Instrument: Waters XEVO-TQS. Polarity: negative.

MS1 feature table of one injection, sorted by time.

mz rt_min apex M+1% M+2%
236.937 8.01 3.8e6 - -
237.129 8.01 3.4e6 - -
141.097 8.01 2.8e6 - -
309.021 8.01 1.9e6 - -
166.194 8.01 1.6e6 - -
114.848 8.06 3.1e6 - -
118.881 8.06 2.1e6 - -
140.713 8.06 1.4e6 - -
140.649 8.10 1.7e6 - -
216.450 8.10 9.9e5 - -
176.630 8.14 5.7e6 - -
314.782 8.14 2.0e6 - -
292.889 8.14 1.8e6 - -
309.085 8.14 1.6e6 - -
466.497 8.19 4.5e6 - -
236.873 8.19 3.6e6 - -
254.606 8.19 3.3e6 - -
96.345 8.19 3.2e6 - -
237.001 8.19 3.1e6 - -
236.681 8.19 2.9e6 - -
237.065 8.19 2.7e6 - -
236.617 8.19 2.7e6 - -
314.910 8.19 2.3e6 - -
282.710 8.19 2.2e6 - -
237.257 8.19 1.3e6 - -
466.753 8.23 6.1e6 - -
174.837 8.23 6.0e6 - -
466.817 8.23 5.8e6 - -
466.945 8.23 5.5e6 - -
467.137 8.23 5.2e6 - -
232.647 8.23 4.8e6 - -
466.305 8.23 4.1e6 - -
466.433 8.23 4.0e6 - -
466.369 8.23 3.9e6 - -
234.632 8.23 3.6e6 - -
232.775 8.23 3.5e6 - -
175.221 8.23 3.4e6 - -
234.760 8.23 3.3e6 - -
236.809 8.23 3.2e6 - -
211.521 8.23 3.1e6 - -
211.457 8.23 3.0e6 - -
254.542 8.23 2.9e6 - -
236.553 8.23 2.6e6 - -
233.352 8.23 2.6e6 - -
224.901 8.23 2.5e6 - -
211.393 8.23 2.5e6 - -
197.949 8.23 2.3e6 - -
237.193 8.23 2.3e6 - -
210.369 8.23 2.3e6 - -
467.713 8.23 2.2e6 - -
314.462 8.23 2.2e6 - -
140.841 8.23 2.1e6 - -
254.478 8.23 1.8e6 - -
274.580 8.23 1.7e6 - -
232.391 8.23 1.4e6 - -
171.828 8.23 1.3e6 - -
171.892 8.23 1.3e6 - -
468.673 8.23 1.2e6 - -
233.096 8.28 6.1e6 - -
174.901 8.28 5.8e6 - -
210.561 8.28 4.9e6 - -
175.157 8.28 4.9e6 - -
232.967 8.28 4.7e6 - -
232.903 8.28 4.7e6 - -
232.839 8.28 4.6e6 - -
210.497 8.28 4.2e6 - -
233.031 8.28 4.2e6 - -
210.433 8.28 3.6e6 - -
174.453 8.28 3.6e6 - -
232.583 8.28 3.5e6 - -
467.201 8.28 3.5e6 - -
236.745 8.28 2.9e6 - -
352.872 8.28 2.6e6 - -
315.039 8.28 2.6e6 - -
232.519 8.28 2.5e6 - -
467.265 8.28 2.4e6 - -
211.777 8.28 2.3e6 - -
224.965 8.28 2.0e6 - -
308.701 8.28 1.7e6 - -
110.686 8.28 1.6e6 - -
314.334 8.28 1.5e6 - -
154.670 8.28 1.5e6 - -
210.689 8.32 6.0e6 - -
466.881 8.32 5.9e6 - -
190.394 8.32 4.8e6 - -
174.517 8.32 4.8e6 - -
254.670 8.32 4.6e6 - -
233.224 8.32 4.5e6 - -
232.711 8.32 3.8e6 - -
466.561 8.32 3.5e6 - -
116.961 8.32 3.3e6 - -
235.016 8.32 3.1e6 - -
225.029 8.32 3.1e6 - -
197.756 8.32 3.0e6 - -
198.013 8.32 2.9e6 - -
195.260 8.32 2.5e6 - -
234.888 8.32 2.2e6 - -
196.028 8.32 1.9e6 - -
196.284 8.32 1.7e6 - -
339.173 8.32 1.1e6 - -
197.436 8.36 5.0e6 - -
196.348 8.36 4.7e6 - -
198.909 8.36 3.5e6 - -
197.885 8.36 2.9e6 - -
198.077 8.36 2.5e6 - -
194.363 8.36 2.4e6 - -
252.685 8.36 2.2e6 - -
198.781 8.36 2.2e6 - -
478.467 8.36 2.1e6 - -
197.628 8.36 2.1e6 - -
197.564 8.36 2.1e6 - -
274.772 8.36 2.1e6 - -
211.905 8.36 2.1e6 - -
111.070 8.36 1.9e6 - -
292.825 8.36 1.8e6 - -
198.205 8.36 1.7e6 - -
197.692 8.36 1.6e6 - -
185.144 8.36 1.5e6 - -
252.749 8.36 1.4e6 - -
114.528 8.36 1.2e6 - -
190.330 8.41 6.6e6 - -
211.329 8.41 5.5e6 - -
189.498 8.41 5.1e6 - -
265.233 8.41 3.4e6 - -
265.361 8.41 2.9e6 - -
234.696 8.41 2.5e6 - -
232.455 8.41 2.5e6 - -
234.824 8.41 2.4e6 - -
233.288 8.41 2.4e6 - -
235.080 8.41 2.4e6 - -
467.521 8.41 2.4e6 - -
198.973 8.41 2.0e6 - -
184.888 8.41 2.0e6 - -
265.425 8.41 2.0e6 - -
184.760 8.41 1.9e6 - -
468.097 8.41 1.8e6 - -
450.430 8.41 1.8e6 - -
294.809 8.41 1.8e6 - -
184.696 8.41 1.8e6 - -
120.674 8.41 1.8e6 - -
211.841 8.41 1.6e6 - -
308.765 8.41 1.4e6 - -
224.773 8.41 1.4e6 - -
312.862 8.41 1.2e6 - -
190.778 8.45 6.6e6 - -
189.562 8.45 6.4e6 - -
164.914 8.45 6.2e6 - -
194.812 8.45 6.2e6 - -
190.458 8.45 5.9e6 - -
190.586 8.45 5.6e6 - -
191.290 8.45 4.8e6 - -
265.105 8.45 4.0e6 - -
189.434 8.45 3.9e6 - -
264.913 8.45 3.8e6 - -
233.160 8.45 3.5e6 - -
211.713 8.45 2.8e6 - -
234.952 8.45 2.6e6 - -
236.489 8.45 2.4e6 - -
274.516 8.45 2.3e6 - -
184.952 8.45 2.2e6 - -
293.081 8.45 2.0e6 - -
325.089 8.45 1.9e6 - -
111.006 8.45 1.9e6 - -
76.817 8.45 1.8e6 - -
295.129 8.45 1.3e6 - -
190.522 8.50 6.3e6 - -
265.297 8.50 3.9e6 - -
132.518 8.50 2.0e6 - -
110.622 8.50 1.9e6 - -
292.889 8.50 1.8e6 - -
234.504 8.50 1.7e6 - -
111.134 8.50 1.6e6 - -
353.192 8.50 1.6e6 - -
185.080 8.54 2.3e6 - -
265.489 8.54 2.2e6 - -
309.213 8.54 1.6e6 - -
137.064 8.54 1.6e6 - -
237.193 8.54 1.6e6 - -
309.021 8.54 1.5e6 - -
76.881 8.54 1.5e6 - -
185.016 8.54 1.3e6 - -
120.546 8.54 1.1e6 - -
164.722 8.58 5.9e6 - -
264.785 8.58 3.8e6 - -
265.169 8.58 3.5e6 - -
133.287 8.58 2.9e6 - -
116.704 8.58 2.2e6 - -
110.942 8.58 2.2e6 - -
114.656 8.58 2.0e6 - -
292.761 8.58 1.9e6 - -
128.037 8.58 1.9e6 - -
264.721 8.63 6.0e6 - -
264.849 8.63 5.7e6 - -
264.977 8.63 5.7e6 - -
265.041 8.63 5.7e6 - -
264.657 8.63 3.8e6 - -
191.354 8.63 3.6e6 - -
292.953 8.63 2.4e6 - -
311.262 8.63 1.4e6 - -
120.738 8.67 2.7e6 - -
